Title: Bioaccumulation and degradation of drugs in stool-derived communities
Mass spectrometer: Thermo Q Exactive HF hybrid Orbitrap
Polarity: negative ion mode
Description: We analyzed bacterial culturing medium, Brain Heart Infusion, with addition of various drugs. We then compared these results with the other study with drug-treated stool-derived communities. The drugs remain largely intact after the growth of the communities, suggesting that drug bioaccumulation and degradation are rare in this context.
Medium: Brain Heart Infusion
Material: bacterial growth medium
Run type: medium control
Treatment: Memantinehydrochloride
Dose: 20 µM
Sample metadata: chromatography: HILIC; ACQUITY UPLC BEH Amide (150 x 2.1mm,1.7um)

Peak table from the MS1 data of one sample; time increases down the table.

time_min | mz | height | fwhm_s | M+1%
1.68 | 421.068 | 2.0e5 | 3 | -
1.68 | 453.082 | 1.7e5 | 3 | -
1.68 | 416.132 | 1.7e5 | 3 | -
1.68 | 381.019 | 1.6e5 | 4 | -
1.68 | 360.998 | 1.4e5 | 4 | -
1.68 | 121.299 | 1.4e5 | 3 | -
1.68 | 232.029 | 1.4e5 | 4 | -
1.69 | 347.073 | 1.3e6 | 3 | 17
1.69 | 327.024 | 1.2e6 | 5 | -
1.69 | 110.024 | 8.7e5 | 4 | -
1.69 | 60.766 | 8.4e5 | 4 | -
1.69 | 333.094 | 7.7e5 | 4 | 15
1.69 | 339.065 | 6.5e5 | 4 | -
1.69 | 60.765 | 6.4e5 | 4 | -
1.69 | 244.059 | 5.9e5 | 4 | -
1.69 | 72.268 | 5.8e5 | 4 | -
1.69 | 72.266 | 5.1e5 | 4 | -
1.69 | 452.131 | 4.9e5 | 3 | -
1.69 | 92.024 | 4.6e5 | 4 | -
1.69 | 118.040 | 4.6e5 | 5 | -
1.69 | 385.089 | 4.3e5 | 4 | -
1.69 | 459.175 | 3.5e5 | 3 | -
1.69 | 234.956 | 3.3e5 | 3 | -
1.69 | 413.183 | 3.0e5 | 5 | -
1.69 | 383.990 | 2.3e5 | 3 | -
1.69 | 504.184 | 2.2e5 | 3 | -
1.69 | 472.103 | 2.2e5 | 5 | -
1.69 | 133.079 | 2.1e5 | 3 | -
1.69 | 391.136 | 1.9e5 | 3 | -
1.69 | 455.252 | 1.9e5 | 7 | -
1.69 | 181.036 | 1.9e5 | 4 | -
1.69 | 132.029 | 1.9e5 | 7 | -
1.69 | 153.030 | 1.5e5 | 4 | -
1.69 | 403.077 | 1.5e5 | 3 | -
1.69 | 184.958 | 1.5e5 | 3 | -
1.69 | 66.143 | 1.4e5 | 2 | -
1.70 | 379.101 | 1.3e6 | 3 | 16
1.70 | 448.158 | 9.3e5 | 4 | 26
1.70 | 134.053 | 7.3e5 | 11 | -
1.70 | 244.082 | 7.0e5 | 7 | -
1.70 | 329.020 | 4.3e5 | 4 | -
1.70 | 141.019 | 4.2e5 | 7 | -
1.70 | 388.993 | 4.1e5 | 4 | -
1.70 | 152.035 | 3.9e5 | 4 | -
1.70 | 405.116 | 3.7e5 | 4 | -
1.70 | 487.132 | 3.5e5 | 2 | -
1.70 | 361.089 | 2.8e5 | 3 | -
1.70 | 534.294 | 2.7e5 | 7 | -
1.70 | 103.003 | 2.7e5 | 8 | -
1.70 | 244.130 | 2.1e5 | 6 | -
1.70 | 507.141 | 2.0e5 | 4 | -
1.70 | 517.215 | 1.6e5 | 4 | -
1.70 | 577.205 | 1.5e5 | 2 | -
1.70 | 507.173 | 1.5e5 | 3 | -
1.70 | 262.039 | 6.5e5 | 6 | -
1.70 | 518.145 | 6.4e5 | 3 | -
1.70 | 451.067 | 4.5e5 | 3 | -
1.70 | 503.200 | 3.1e5 | 4 | -
1.70 | 344.074 | 2.6e5 | 4 | -
1.70 | 493.125 | 2.0e5 | 2 | -
1.70 | 617.230 | 1.8e5 | 6 | -
1.70 | 432.126 | 1.8e5 | 3 | -
1.70 | 192.033 | 1.7e5 | 10 | -
1.70 | 270.146 | 1.3e5 | 9 | -
1.70 | 89.265 | 1.3e5 | 4 | -
1.71 | 136.028 | 5.1e5 | 4 | -
1.71 | 572.258 | 2.5e5 | 2 | -
1.71 | 100.003 | 2.0e5 | 6 | -
1.71 | 291.083 | 1.5e5 | 3 | -
1.71 | 313.013 | 1.4e5 | 4 | -
1.72 | 68.995 | 1.0e6 | 15 | -
1.72 | 61.987 | 8.0e5 | 7 | -
1.72 | 322.105 | 7.8e5 | 4 | -
1.72 | 435.119 | 6.6e5 | 3 | -
1.72 | 260.114 | 6.4e5 | 4 | -
1.72 | 263.071 | 6.3e5 | 5 | -
1.72 | 245.114 | 3.7e5 | 5 | -
1.72 | 386.132 | 3.5e5 | 7 | -
1.72 | 103.003 | 3.0e5 | 2 | -
1.72 | 402.128 | 2.8e5 | 2 | -
1.72 | 347.111 | 2.3e5 | 3 | -
1.72 | 349.127 | 2.2e5 | 3 | -
1.72 | 173.925 | 1.8e5 | 2 | -
1.72 | 267.010 | 1.7e5 | 6 | -
1.72 | 233.154 | 1.7e5 | 64 | -
1.72 | 445.104 | 1.6e5 | 3 | -
1.72 | 363.029 | 1.6e5 | 12 | -
1.72 | 249.019 | 1.5e5 | 6 | -
1.72 | 78.275 | 1.4e5 | 4 | -
1.72 | 317.007 | 1.4e5 | 15 | -
1.72 | 214.085 | 1.3e5 | 3 | -
1.72 | 476.179 | 7.1e5 | 3 | -
1.72 | 201.088 | 7.0e5 | 5 | -
1.72 | 169.098 | 6.6e5 | 4 | -
1.72 | 567.197 | 5.9e5 | 3 | 35
1.72 | 317.978 | 3.3e5 | 4 | -
1.72 | 490.195 | 3.0e5 | 4 | -
1.72 | 471.185 | 3.0e5 | 3 | -
1.72 | 335.111 | 2.9e5 | 3 | -
1.72 | 488.179 | 2.8e5 | 3 | -
1.72 | 441.200 | 1.5e5 | 3 | -
1.72 | 111.008 | 1.5e5 | 7 | -
1.72 | 212.069 | 1.5e5 | 4 | -
1.72 | 98.024 | 1.4e5 | 17 | -
1.72 | 80.964 | 1.4e5 | 4 | -
1.73 | 188.002 | 1.1e6 | 5 | -
1.73 | 148.043 | 9.5e5 | 5 | -
1.73 | 191.049 | 8.5e5 | 4 | -
1.73 | 155.082 | 7.7e5 | 3 | -
1.73 | 383.132 | 5.8e5 | 6 | -
1.73 | 267.093 | 5.2e5 | 5 | -
1.73 | 167.082 | 4.8e5 | 4 | -
1.73 | 411.153 | 4.5e5 | 3 | -
1.73 | 408.117 | 3.9e5 | 5 | -
1.73 | 354.106 | 3.8e5 | 6 | -
1.73 | 305.043 | 2.9e5 | 4 | -
1.73 | 540.176 | 2.8e5 | 3 | -
1.73 | 330.089 | 2.7e5 | 4 | -
1.73 | 370.100 | 2.6e5 | 3 | -
1.73 | 292.083 | 2.4e5 | 5 | -
1.73 | 200.070 | 2.3e5 | 4 | -
1.73 | 235.082 | 1.8e5 | 7 | -
1.73 | 282.091 | 1.7e5 | 5 | -
1.73 | 244.094 | 1.6e5 | 6 | -
1.74 | 78.025 | 8.8e5 | 4 | -
1.74 | 329.135 | 7.3e5 | 6 | -
1.74 | 458.146 | 6.4e5 | 3 | -
1.74 | 298.997 | 6.2e5 | 4 | -
1.74 | 399.152 | 4.9e5 | 3 | -
1.74 | 139.051 | 3.6e5 | 4 | -
1.74 | 421.135 | 3.1e5 | 3 | -
1.74 | 364.067 | 3.0e5 | 4 | -
1.74 | 267.060 | 2.8e5 | 5 | -
1.74 | 453.072 | 2.8e5 | 2 | -
1.74 | 358.198 | 2.6e5 | 5 | -
1.74 | 413.168 | 2.6e5 | 3 | -
1.74 | 310.997 | 1.9e5 | 4 | -
1.74 | 279.059 | 1.4e5 | 4 | -
1.74 | 116.544 | 1.4e5 | 3 | -
1.75 | 78.023 | 8.7e5 | 5 | -
1.75 | 512.158 | 7.3e5 | 4 | 26
1.75 | 190.072 | 2.6e5 | 3 | -
1.75 | 201.034 | 2.2e5 | 4 | -
1.75 | 127.050 | 2.1e5 | 5 | -
1.75 | 116.542 | 1.8e5 | 3 | -
1.75 | 299.125 | 1.8e5 | 5 | -
1.75 | 519.185 | 1.3e5 | 3 | -
1.75 | 373.123 | 1.3e5 | 4 | -
1.75 | 541.173 | 1.1e6 | 4 | 26
1.75 | 411.225 | 4.7e5 | 6 | -
1.75 | 474.094 | 3.0e5 | 3 | -
1.75 | 204.981 | 2.4e5 | 6 | -
1.75 | 475.159 | 2.4e5 | 3 | -
1.75 | 425.143 | 1.6e5 | 5 | -
1.75 | 78.274 | 1.5e5 | 5 | -
1.76 | 281.088 | 1.1e6 | 7 | -
1.76 | 291.099 | 8.9e5 | 3 | -
1.76 | 321.109 | 8.6e5 | 2 | 24
1.76 | 366.014 | 6.4e5 | 6 | -
1.76 | 136.991 | 4.8e5 | 6 | -
1.76 | 526.227 | 4.5e5 | 3 | -
1.76 | 358.145 | 4.2e5 | 3 | 24
1.76 | 273.146 | 3.2e5 | 10 | -
1.76 | 350.051 | 3.0e5 | 4 | -
1.76 | 314.136 | 2.7e5 | 14 | -
1.76 | 165.019 | 2.0e5 | 3 | -
1.76 | 247.039 | 1.7e5 | 3 | -
1.76 | 428.204 | 1.5e5 | 3 | -
1.76 | 385.173 | 1.5e5 | 2 | -
1.76 | 328.152 | 1.5e5 | 12 | -
1.76 | 187.018 | 1.4e5 | 6 | -
1.77 | 412.020 | 2.9e5 | 5 | -
1.77 | 202.018 | 2.1e5 | 3 | -
1.77 | 368.183 | 2.0e5 | 4 | -
1.77 | 349.075 | 1.9e5 | 6 | -
1.77 | 595.285 | 1.6e5 | 4 | -
1.77 | 290.034 | 1.6e5 | 7 | -
1.77 | 367.151 | 1.6e5 | 2 | -
1.77 | 362.092 | 3.4e5 | 5 | -
1.77 | 252.088 | 2.2e5 | 12 | -
1.77 | 146.045 | 2.2e5 | 11 | -
1.77 | 398.103 | 1.6e5 | 3 | -
1.77 | 175.024 | 1.5e5 | 4 | -
1.77 | 174.023 | 1.5e5 | 10 | -
1.78 | 328.188 | 8.9e5 | 7 | -
1.78 | 428.143 | 2.8e5 | 3 | -
1.78 | 336.121 | 2.4e5 | 3 | -
1.78 | 405.115 | 1.9e5 | 2 | -
1.79 | 290.115 | 6.3e5 | 3 | 11
1.79 | 348.178 | 3.9e5 | 3 | 18
1.79 | 360.178 | 2.0e5 | 3 | -
1.79 | 453.211 | 1.6e5 | 3 | -
1.79 | 362.194 | 1.5e5 | 3 | -
1.79 | 378.124 | 1.5e5 | 2 | -
1.80 | 319.078 | 7.9e5 | 4 | 13
1.80 | 356.122 | 4.7e5 | 6 | -
1.80 | 162.042 | 4.5e5 | 3 | -
1.80 | 338.110 | 2.1e5 | 3 | -
1.80 | 369.141 | 1.3e5 | 3 | -
1.80 | 113.035 | 1.4e6 | 2 | -
1.80 | 250.057 | 2.9e5 | 3 | 13
1.80 | 102.948 | 2.1e5 | 9 | -
1.80 | 311.098 | 1.5e5 | 4 | -
1.81 | 146.938 | 1.1e6 | 26 | -
1.81 | 165.078 | 5.6e5 | 3 | -
1.81 | 309.101 | 2.4e5 | 3 | -
1.81 | 280.068 | 2.3e5 | 3 | -
1.81 | 294.028 | 2.2e5 | 3 | -
1.81 | 204.051 | 1.9e5 | 3 | -
1.81 | 114.019 | 1.6e5 | 5 | -
1.81 | 282.156 | 1.4e5 | 3 | -
1.82 | 186.113 | 1.0e6 | 5 | 11
1.82 | 241.083 | 5.3e5 | 7 | 11
1.82 | 211.083 | 1.5e5 | 3 | -
1.82 | 224.114 | 6.2e5 | 3 | 9
1.82 | 94.994 | 3.8e5 | 15 | -
1.82 | 254.125 | 2.7e5 | 3 | -
1.82 | 350.143 | 2.1e5 | 3 | -
1.82 | 184.074 | 2.0e5 | 3 | -
1.82 | 312.167 | 1.9e5 | 3 | -
1.82 | 169.061 | 1.8e5 | 4 | -
1.82 | 212.104 | 1.6e5 | 4 | -
1.82 | 142.995 | 1.4e5 | 5 | -
1.82 | 262.092 | 1.3e5 | 12 | -
1.83 | 143.045 | 9.7e5 | 4 | 6
1.83 | 424.209 | 1.6e5 | 3 | -
1.83 | 233.078 | 1.3e5 | 4 | -
1.84 | 425.241 | 1.1e6 | 9 | 22
1.84 | 184.061 | 8.3e5 | 3 | -
1.84 | 245.078 | 5.6e5 | 3 | 10
1.84 | 174.933 | 2.7e5 | 5 | -
1.84 | 197.056 | 1.8e5 | 5 | -
1.84 | 270.146 | 1.4e5 | 8 | -
1.84 | 313.114 | 4.2e5 | 4 | -
1.84 | 298.055 | 1.7e5 | 3 | -
1.84 | 173.104 | 1.5e5 | 13 | -
1.84 | 101.004 | 1.4e5 | 4 | -
1.86 | 255.072 | 6.0e5 | 4 | 12
1.86 | 99.044 | 4.0e5 | 5 | -
1.86 | 261.088 | 2.5e5 | 3 | -
1.86 | 157.931 | 1.3e5 | 3 | -
1.87 | 745.358 | 8.8e5 | 5 | 40
1.87 | 101.024 | 8.2e5 | 12 | -
1.87 | 229.119 | 4.8e5 | 9 | -
1.87 | 200.056 | 3.8e5 | 3 | -
1.87 | 215.049 | 3.7e5 | 3 | -
1.87 | 485.262 | 2.0e5 | 4 | -
1.87 | 154.062 | 1.5e5 | 3 | -
1.87 | 467.251 | 1.5e5 | 3 | -
1.87 | 229.065 | 1.4e5 | 4 | -
1.87 | 508.278 | 1.4e5 | 4 | -
1.87 | 249.055 | 1.6e5 | 3 | -
1.87 | 263.058 | 1.4e5 | 3 | -
1.88 | 426.150 | 6.0e5 | 3 | 17
1.88 | 174.077 | 4.2e5 | 6 | -
1.88 | 209.104 | 2.4e5 | 3 | -
1.88 | 455.167 | 1.7e5 | 5 | -
1.88 | 267.010 | 1.6e5 | 6 | -
1.89 | 356.256 | 1.2e6 | 4 | 22
1.89 | 191.001 | 1.1e6 | 3 | 8
1.89 | 389.157 | 6.0e5 | 5 | 20
1.89 | 389.097 | 5.3e5 | 3 | -
1.89 | 551.215 | 4.7e5 | 3 | 32
1.89 | 227.162 | 4.6e5 | 2 | -
1.89 | 348.133 | 4.0e5 | 4 | 19
1.89 | 376.224 | 1.7e5 | 3 | -
1.89 | 173.002 | 1.4e5 | 4 | -
1.89 | 352.152 | 1.4e5 | 5 | -
1.89 | 231.044 | 1.0e6 | 10 | 8
1.89 | 124.062 | 6.9e5 | 3 | -
1.89 | 164.057 | 6.0e5 | 3 | -
1.89 | 519.210 | 4.9e5 | 2 | 13
1.89 | 588.269 | 4.8e5 | 3 | 38
1.89 | 209.049 | 4.7e5 | 3 | -
1.89 | 375.152 | 3.5e5 | 4 | -
1.89 | 373.034 | 3.3e5 | 7 | -
1.89 | 584.367 | 2.1e5 | 4 | 36
1.89 | 419.113 | 1.5e5 | 3 | -
1.90 | 336.120 | 1.0e6 | 3 | 20
1.90 | 441.199 | 4.0e5 | 4 | -
1.90 | 303.120 | 1.7e5 | 4 | -
1.90 | 380.169 | 1.5e5 | 2 | -
1.90 | 459.156 | 1.4e5 | 6 | -
1.91 | 116.071 | 8.6e5 | 11 | -
1.91 | 518.226 | 5.4e5 | 3 | 32
1.91 | 514.198 | 1.6e5 | 3 | -
1.91 | 370.198 | 1.3e5 | 6 | -
1.91 | 625.321 | 1.3e5 | 3 | -
1.92 | 191.019 | 1.3e6 | 17 | -
1.92 | 427.137 | 6.2e5 | 3 | 16
1.92 | 325.081 | 2.7e5 | 5 | -
1.92 | 566.284 | 2.7e5 | 4 | 29
1.92 | 505.267 | 2.3e5 | 3 | -
1.92 | 477.197 | 2.2e5 | 4 | -
1.92 | 285.084 | 2.1e5 | 4 | -
1.92 | 416.204 | 2.0e5 | 5 | -
1.92 | 113.806 | 1.8e5 | 4 | -
1.92 | 228.069 | 1.8e5 | 5 | -
1.92 | 226.145 | 1.5e5 | 3 | -
1.92 | 323.106 | 1.4e5 | 4 | -
1.92 | 373.103 | 1.3e5 | 5 | -
1.92 | 265.019 | 1.1e6 | 3 | 8
1.92 | 361.162 | 9.5e5 | 5 | 16
1.92 | 152.023 | 8.5e5 | 2 | -
1.92 | 188.092 | 6.9e5 | 9 | 12
1.92 | 271.145 | 5.6e5 | 3 | -
1.92 | 353.068 | 4.3e5 | 3 | -
1.92 | 175.024 | 4.1e5 | 11 | -
1.92 | 303.060 | 4.0e5 | 2 | -
1.92 | 211.028 | 3.4e5 | 18 | -
1.92 | 108.019 | 3.4e5 | 3 | -
1.92 | 311.065 | 3.0e5 | 5 | -
1.92 | 296.956 | 2.5e5 | 3 | -
1.92 | 113.803 | 2.5e5 | 4 | -
1.92 | 271.111 | 2.3e5 | 3 | -
1.92 | 265.065 | 1.7e5 | 8 | -
1.92 | 381.019 | 1.6e5 | 4 | -
1.92 | 214.022 | 1.5e5 | 3 | -
1.92 | 363.029 | 1.5e5 | 12 | -
1.92 | 331.022 | 1.5e5 | 20 | -
1.92 | 216.051 | 1.3e5 | 9 | -
1.92 | 401.119 | 1.3e5 | 3 | -
1.93 | 152.986 | 1.3e6 | 3 | -
1.93 | 263.081 | 1.2e6 | 5 | 19
1.93 | 429.145 | 6.6e5 | 3 | -
1.93 | 228.101 | 6.4e5 | 5 | -
1.93 | 472.194 | 6.3e5 | 5 | 25
1.93 | 157.036 | 6.3e5 | 3 | -
1.93 | 172.097 | 6.2e5 | 3 | -
1.93 | 200.092 | 5.8e5 | 9 | 15
1.93 | 132.056 | 5.0e5 | 3 | -
1.93 | 425.205 | 4.5e5 | 3 | 16
1.93 | 327.029 | 3.4e5 | 5 | -
1.93 | 404.183 | 3.2e5 | 3 | -
1.93 | 124.040 | 3.1e5 | 28 | -
1.93 | 82.953 | 2.2e5 | 9 | -
1.93 | 295.091 | 2.2e5 | 7 | -
1.93 | 167.001 | 2.1e5 | 12 | -
1.93 | 135.970 | 2.0e5 | 6 | -
1.93 | 209.012 | 1.8e5 | 6 | -
1.93 | 590.226 | 1.7e5 | 2 | -
1.93 | 552.199 | 1.7e5 | 3 | -
1.93 | 353.121 | 1.6e5 | 2 | -
1.93 | 351.093 | 1.6e5 | 5 | -
1.93 | 430.183 | 1.6e5 | 4 | -
1.93 | 305.021 | 1.6e5 | 3 | -
1.93 | 232.082 | 1.5e5 | 12 | -
1.93 | 571.289 | 1.4e5 | 3 | -
1.94 | 293.115 | 6.3e5 | 3 | 16
1.94 | 466.148 | 5.5e5 | 2 | 17
1.94 | 429.200 | 3.9e5 | 4 | 18
1.94 | 385.148 | 2.5e5 | 2 | -
1.94 | 248.079 | 2.3e5 | 2 | -
1.94 | 194.012 | 2.2e5 | 4 | -
1.94 | 204.070 | 2.0e5 | 3 | -
1.94 | 521.226 | 1.8e5 | 3 | -
1.94 | 349.013 | 1.5e5 | 5 | -
1.94 | 262.120 | 1.5e5 | 4 | -
1.94 | 103.003 | 1.4e5 | 12 | -
1.94 | 281.025 | 1.3e5 | 9 | -
1.94 | 61.987 | 6.5e5 | 8 | -
1.94 | 629.237 | 4.8e5 | 2 | 39
1.95 | 572.273 | 3.0e5 | 2 | -
1.95 | 494.179 | 2.1e5 | 3 | -
1.95 | 350.091 | 1.4e5 | 2 | -
1.96 | 201.088 | 1.3e6 | 5 | -
1.96 | 570.352 | 3.2e5 | 3 | 29
1.96 | 390.240 | 2.5e5 | 3 | -
1.96 | 315.081 | 2.5e5 | 4 | -
1.96 | 323.092 | 1.6e5 | 3 | -
1.96 | 257.089 | 1.4e5 | 2 | -
1.97 | 202.072 | 5.7e5 | 14 | 14
1.97 | 154.980 | 4.0e5 | 5 | -
1.97 | 386.157 | 3.3e5 | 5 | -
1.97 | 252.948 | 2.1e5 | 3 | -
1.97 | 602.321 | 1.8e5 | 3 | 31
1.97 | 181.098 | 1.8e5 | 2 | -
1.97 | 173.071 | 1.6e5 | 3 | -
1.97 | 255.072 | 1.1e6 | 3 | 12
1.97 | 174.040 | 4.1e5 | 14 | -
1.97 | 311.140 | 3.7e5 | 3 | -
1.97 | 185.056 | 2.5e5 | 6 | -
1.97 | 131.034 | 2.5e5 | 9 | -
1.97 | 182.068 | 1.8e5 | 3 | -
1.97 | 381.152 | 1.7e5 | 3 | -
1.97 | 267.072 | 1.6e5 | 3 | -
1.97 | 271.130 | 1.5e5 | 6 | -
1.98 | 225.061 | 1.1e6 | 6 | 9
1.98 | 313.114 | 8.1e5 | 4 | -
1.98 | 242.052 | 4.6e5 | 7 | -
1.98 | 219.077 | 4.0e5 | 4 | 15
1.98 | 213.034 | 3.7e5 | 5 | -
1.98 | 290.071 | 3.6e5 | 3 | -
1.98 | 71.013 | 3.5e5 | 7 | -
1.98 | 114.055 | 2.7e5 | 4 | -
1.98 | 378.217 | 2.5e5 | 4 | 20
1.98 | 393.098 | 1.8e5 | 4 | -
1.98 | 123.056 | 1.8e5 | 6 | -
1.98 | 275.059 | 1.7e5 | 4 | -
1.98 | 163.061 | 1.6e5 | 4 | -
